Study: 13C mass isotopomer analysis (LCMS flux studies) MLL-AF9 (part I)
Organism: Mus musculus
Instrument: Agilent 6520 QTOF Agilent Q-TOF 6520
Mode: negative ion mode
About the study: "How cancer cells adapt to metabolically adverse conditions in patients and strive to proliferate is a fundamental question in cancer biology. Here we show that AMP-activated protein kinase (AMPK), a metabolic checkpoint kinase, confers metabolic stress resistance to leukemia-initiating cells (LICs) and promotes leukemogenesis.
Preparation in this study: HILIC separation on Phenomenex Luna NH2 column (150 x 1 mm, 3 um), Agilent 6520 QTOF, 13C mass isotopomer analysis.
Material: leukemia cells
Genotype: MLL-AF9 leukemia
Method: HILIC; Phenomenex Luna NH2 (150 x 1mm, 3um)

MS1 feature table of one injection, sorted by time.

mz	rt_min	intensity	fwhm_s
406.156	14.77	2.1e3	16
390.138	14.77	1.7e3	8
393.141	14.77	1.5e3	9
610.254	14.77	1.4e3	9
364.143	14.77	1.3e3	7
392.143	14.78	4.1e3	8
465.166	14.78	3.7e3	15
723.322	14.78	3.1e3	7
288.112	14.78	2.2e3	10
136.891	14.78	1.6e3	53
445.196	14.78	1.5e3	7
300.118	14.78	1.5e3	6
239.057	14.78	1.5e3	9
430.189	14.78	1.4e3	9
286.106	14.78	1.3e3	9
320.081	14.80	2.3e3	21
374.151	14.80	2.2e3	8
670.221	14.80	1.8e3	74
890.027	14.80	1.6e3	8
523.228	14.80	1.3e3	13
417.181	14.82	1.7e3	9
232.099	14.82	1.5e3	6
517.253	14.82	1.3e3	22
375.150	14.82	1.3e3	11
519.246	14.82	1.3e3	11
431.187	14.83	2.2e3	10
331.918	14.83	2.1e3	19
317.107	14.83	1.4e3	12
505.239	14.83	1.3e3	13
134.893	14.85	4.2e3	47
255.231	14.85	2.9e3	152
143.048	14.85	2.9e3	10
185.057	14.85	2.3e3	9
261.076	14.85	1.5e3	7
285.103	14.85	1.4e3	13
788.331	14.87	5.7e3	9
257.924	14.87	4.7e3	30
358.129	14.87	3.7e3	4
372.139	14.87	2.6e3	11
332.120	14.87	2.4e3	7
329.921	14.87	1.6e3	31
162.839	14.87	1.5e3	4
1192.155	14.87	1.3e3	11
336.896	14.87	1.3e3	23
367.243	14.87	1.2e3	9
227.092	14.88	5.3e3	7
171.041	14.88	4.5e3	8
737.805	14.88	2.7e3	9
289.096	14.88	2.6e3	6
729.300	14.88	1.3e3	6
249.035	14.90	4.2e3	25
279.098	14.90	3.8e3	7
345.089	14.90	3.4e3	17
232.924	14.90	2.6e3	17
258.078	14.90	1.9e3	8
304.062	14.90	1.6e3	20
359.127	14.90	1.6e3	6
317.101	14.90	1.5e3	13
380.904	14.90	1.3e3	32
235.180	14.90	1.3e3	13
275.091	14.92	5.5e3	7
312.907	14.92	3.6e3	17
399.048	14.92	3.5e3	10
315.041	14.92	3.3e3	11
215.125	14.92	2.8e3	6
388.138	14.92	2.4e3	5
329.084	14.92	2.0e3	14
379.997	14.92	2.0e3	14
330.128	14.92	1.8e3	6
367.238	14.92	1.6e3	10
129.090	14.92	1.4e3	9
290.093	14.92	1.3e3	7
228.094	14.93	2.5e3	8
520.111	14.93	2.5e3	30
301.155	14.93	2.2e3	8
243.154	14.93	2.0e3	11
271.156	14.93	1.9e3	16
207.068	14.93	1.9e3	121
331.107	14.93	1.8e3	12
407.151	14.93	1.8e3	11
192.958	14.93	1.6e3	16
314.904	14.93	1.5e3	28
316.061	14.93	1.4e3	11
245.078	14.95	4.4e3	5
201.108	14.95	2.5e3	7
157.085	14.95	1.9e3	8
210.007	14.95	1.8e3	7
683.256	14.95	1.7e3	8
450.171	14.95	1.7e3	11
329.033	14.97	5.3e3	8
260.088	14.97	4.7e3	11
291.085	14.97	3.1e3	8
405.155	14.97	2.4e3	97
302.100	14.97	2.4e3	5
388.131	14.97	2.0e3	10
127.051	14.97	2.0e3	8
143.106	14.97	1.6e3	43
170.045	14.98	3.2e3	6
276.930	14.98	2.9e3	13
947.366	14.98	2.8e3	9
146.046	14.98	2.7e3	9
197.806	14.98	1.5e3	46
501.261	15.00	1.6e3	68
486.246	15.00	1.3e3	42
114.019	15.02	6.0e3	8
156.030	15.02	5.1e3	8
473.177	15.02	2.4e3	9
200.057	15.02	1.9e3	9
617.238	15.02	1.6e3	69
465.156	15.02	1.5e3	9
327.030	15.03	1.4e3	9
502.254	15.03	1.3e3	20
132.029	15.05	3.1e3	11
205.061	15.05	1.3e3	6
529.283	15.05	1.2e3	23
59.014	15.07	1.8e3	13
173.007	15.07	1.6e3	26
188.985	15.07	1.5e3	9
177.038	15.07	1.3e3	8
145.051	15.08	5.3e3	7
85.029	15.08	2.4e3	6
250.006	15.08	2.1e3	4
101.023	15.08	1.7e3	6
159.064	15.08	1.6e3	8
112.039	15.10	5.7e3	10
168.981	15.10	3.6e3	6
367.087	15.10	1.8e3	11
364.082	15.10	1.6e3	8
207.067	15.12	2.7e3	20
515.279	15.12	1.6e3	48
68.051	15.12	1.4e3	6
367.084	15.13	1.8e3	8
309.107	15.15	3.8e3	6
192.962	15.15	1.9e3	5
73.029	15.17	2.3e3	8
195.810	15.17	1.4e3	42
386.968	15.20	5.9e3	9
322.043	15.20	3.3e3	10
206.937	15.20	2.8e3	9
87.009	15.20	1.5e3	12
290.980	15.20	1.3e3	6
174.971	15.22	3.9e3	11
159.010	15.22	3.7e3	9
197.153	15.23	1.4e3	12
190.967	15.23	1.3e3	9
572.077	15.28	4.8e3	9
314.963	15.28	3.8e3	21
547.160	15.28	1.7e3	14
353.072	15.30	2.6e3	10
629.131	15.30	1.5e3	7
227.127	15.32	3.2e3	9
290.083	15.33	1.7e3	8
436.947	15.33	1.4e3	8
465.157	15.35	1.3e3	8
85.030	15.37	5.6e3	8
443.130	15.37	5.0e3	7
249.036	15.37	4.2e3	4
132.030	15.37	3.3e3	8
223.028	15.37	3.2e3	7
173.007	15.37	2.9e3	9
345.088	15.37	2.1e3	10
202.942	15.37	1.6e3	7
173.103	15.37	1.5e3	19
388.131	15.37	1.4e3	8
130.024	15.37	1.3e3	5
163.025	15.37	1.3e3	9
917.822	15.38	5.7e3	9
348.088	15.38	3.6e3	11
519.110	15.38	3.4e3	12
454.110	15.38	3.1e3	10
295.093	15.38	3.1e3	8
332.914	15.38	2.2e3	8
364.082	15.38	1.4e3	10
210.934	15.38	1.3e3	6
336.898	15.38	1.3e3	11
253.038	15.40	3.4e3	6
260.920	15.40	2.0e3	12
635.249	15.40	1.3e3	27
494.046	15.42	3.3e3	8
614.117	15.42	2.3e3	5
919.472	15.42	1.6e3	5
207.070	15.42	1.6e3	6
305.049	15.42	1.4e3	8
625.045	15.43	5.9e3	8
679.996	15.43	5.0e3	10
684.050	15.43	3.8e3	9
644.026	15.43	2.9e3	9
362.003	15.43	1.9e3	9
402.994	15.43	1.7e3	15
291.084	15.43	1.7e3	4
710.046	15.45	5.7e3	9
384.981	15.45	5.3e3	9
607.291	15.45	2.9e3	7
213.013	15.45	2.3e3	8
686.138	15.45	2.0e3	16
276.973	15.45	1.9e3	6
607.372	15.45	1.6e3	7
154.941	15.47	3.7e3	9
138.979	15.48	5.6e3	16
618.083	15.48	4.8e3	9
459.028	15.48	4.3e3	11
187.060	15.48	2.3e3	7
157.048	15.48	2.1e3	6
143.067	15.48	1.9e3	10
305.044	15.48	1.7e3	17
604.533	15.48	1.6e3	5
587.027	15.50	5.4e3	8
127.075	15.50	5.1e3	6
323.028	15.50	3.6e3	9
401.024	15.50	3.4e3	9
265.081	15.50	2.8e3	9
917.917	15.50	1.9e3	8
270.965	15.52	4.4e3	6
638.972	15.52	2.9e3	8
522.040	15.52	2.9e3	9
282.028	15.52	2.2e3	4
78.958	15.52	2.1e3	17
669.019	15.52	2.0e3	8
263.003	15.52	1.6e3	12
643.024	15.52	1.3e3	5
306.988	15.53	5.0e3	12
252.915	15.53	3.5e3	8
268.973	15.53	3.2e3	8
194.927	15.53	2.8e3	5
212.961	15.53	2.5e3	8
146.043	15.53	1.8e3	12
231.016	15.53	1.4e3	5
175.937	15.53	1.4e3	7
453.017	15.53	1.2e3	7
664.114	15.55	3.2e3	9
241.009	15.55	1.4e3	11
216.908	15.55	1.3e3	6
252.912	15.57	3.1e3	7
398.015	15.57	2.6e3	7
134.891	15.57	2.5e3	24
286.968	15.57	2.4e3	13
192.959	15.57	2.3e3	23
523.045	15.57	1.6e3	8
176.929	15.57	1.4e3	7
419.014	15.58	3.8e3	5
426.079	15.58	2.1e3	11
243.026	15.58	1.7e3	7
378.971	15.58	1.3e3	6
480.069	15.58	1.3e3	6
210.999	15.60	5.9e3	9
198.952	15.60	5.6e3	8
287.952	15.60	4.4e3	9
319.040	15.60	4.2e3	8
404.041	15.60	2.4e3	11
346.988	15.60	1.5e3	7
838.890	15.60	1.3e3	9
489.040	15.62	5.6e3	8
549.061	15.62	2.2e3	8
188.961	15.62	2.1e3	5
367.008	15.62	1.7e3	8
431.031	15.62	1.5e3	10
197.954	15.62	1.4e3	7
366.926	15.62	1.3e3	6
328.053	15.62	1.3e3	19
300.976	15.63	1.4e3	8
168.989	15.65	5.4e3	21
336.998	15.65	5.1e3	12
429.020	15.65	3.0e3	8
481.049	15.65	1.8e3	7
300.979	15.65	1.5e3	12
258.035	15.65	1.5e3	18
675.315	15.67	5.1e3	8
207.067	15.67	2.0e3	123
541.033	15.67	1.7e3	7
470.145	15.67	1.5e3	6
197.807	15.67	1.4e3	21
128.034	15.68	1.6e3	39
582.073	15.70	4.7e3	6
275.087	15.70	4.7e3	8
257.923	15.70	4.1e3	30
711.315	15.70	2.0e3	7
132.866	15.70	2.0e3	15
782.376	15.70	1.3e3	11
332.921	15.72	2.8e3	5
379.999	15.72	2.8e3	8
400.021	15.72	2.8e3	9
134.863	15.72	1.9e3	22
338.065	15.72	1.8e3	10
314.902	15.72	1.5e3	12
327.032	15.72	1.5e3	11
329.919	15.72	1.4e3	7
274.057	15.72	1.3e3	5
719.349	15.73	5.4e3	8
249.032	15.73	4.0e3	10
232.923	15.73	3.3e3	18
272.091	15.73	2.4e3	14
806.428	15.73	2.3e3	8
1079.529	15.75	5.9e3	10
381.995	15.75	1.4e3	11
646.080	15.77	2.6e3	6
380.986	15.78	6.0e3	9
121.029	15.78	4.9e3	8
606.082	15.78	2.9e3	11
669.102	15.78	2.9e3	7
165.018	15.78	2.7e3	9
330.065	15.78	2.3e3	12
432.928	15.78	1.4e3	9
382.991	15.80	6.2e3	10
478.982	15.80	5.0e3	7
280.022	15.80	4.9e3	9
427.003	15.80	1.7e3	10
396.956	15.80	1.7e3	8
552.992	15.80	1.5e3	9
630.111	15.82	3.2e3	10
150.979	15.82	2.8e3	11
707.028	15.82	1.5e3	7
692.073	15.83	3.9e3	8
730.056	15.83	2.5e3	6
192.980	15.83	1.7e3	7
228.955	15.83	1.3e3	14
708.038	15.83	1.3e3	6
112.936	15.85	4.1e3	8
324.944	15.85	3.7e3	18
450.030	15.85	2.4e3	13
338.990	15.85	2.3e3	11
731.073	15.85	1.9e3	8
576.028	15.85	1.5e3	6
654.135	15.85	1.3e3	7
653.140	15.87	3.6e3	9
246.968	15.87	3.4e3	22
1040.177	15.87	3.0e3	8
767.041	15.87	1.9e3	8
753.086	15.87	1.5e3	9
956.973	15.87	1.4e3	43
134.045	15.88	5.0e3	13
502.010	15.88	4.9e3	10
419.985	15.88	4.4e3	11
455.955	15.88	2.7e3	12
476.074	15.88	2.5e3	19
728.340	15.88	2.4e3	11
457.953	15.88	1.8e3	12
509.121	15.90	4.5e3	9
1019.251	15.90	2.1e3	7
423.027	15.93	1.5e3	8
134.885	15.95	2.7e3	9
266.033	15.97	5.0e3	10
948.398	15.98	3.4e3	7
668.788	15.98	3.2e3	7
136.935	15.98	1.7e3	27
665.300	15.98	1.5e3	7
657.301	15.98	1.5e3	6
601.319	16.00	4.3e3	8
261.061	16.00	1.8e3	25
327.028	16.00	1.6e3	10
670.219	16.00	1.5e3	6
458.184	16.02	4.7e3	7
249.033	16.02	4.5e3	25
519.109	16.02	4.5e3	19
501.256	16.02	2.1e3	15
473.693	16.02	1.4e3	8
318.078	16.02	1.3e3	5
312.907	16.03	4.4e3	18
587.304	16.03	2.5e3	9
465.158	16.03	1.3e3	43
129.018	16.05	4.4e3	9
314.905	16.05	2.1e3	17
503.269	16.05	1.9e3	28
444.129	16.05	1.9e3	16
573.288	16.05	1.9e3	9
195.032	16.05	1.8e3	25
329.091	16.05	1.8e3	18
515.275	16.05	1.8e3	12
559.272	16.05	1.7e3	9
389.119	16.05	1.4e3	11
171.139	16.05	1.3e3	23
374.142	16.05	1.3e3	11
332.915	16.07	4.0e3	20
276.931	16.07	3.4e3	21
210.931	16.07	1.9e3	25
489.272	16.07	1.8e3	21
330.077	16.07	1.7e3	18
399.051	16.07	1.6e3	22
670.229	16.07	1.5e3	14
531.277	16.07	1.3e3	6
443.130	16.08	5.7e3	20
122.905	16.08	5.1e3	10
260.919	16.08	3.6e3	20
607.796	16.08	3.6e3	10
845.360	16.08	3.5e3	9
470.254	16.08	2.4e3	22
140.916	16.08	2.3e3	10
329.921	16.08	2.2e3	21
823.387	16.08	1.9e3	11
380.904	16.08	1.9e3	14
517.258	16.08	1.7e3	15
85.030	16.08	1.6e3	6
313.907	16.08	1.4e3	16
502.255	16.08	1.3e3	8
608.050	16.10	4.3e3	8
816.380	16.10	3.2e3	8
521.110	16.10	2.5e3	19
274.053	16.10	2.2e3	21
388.130	16.10	2.1e3	14
996.405	16.10	1.4e3	7
545.270	16.10	1.4e3	10
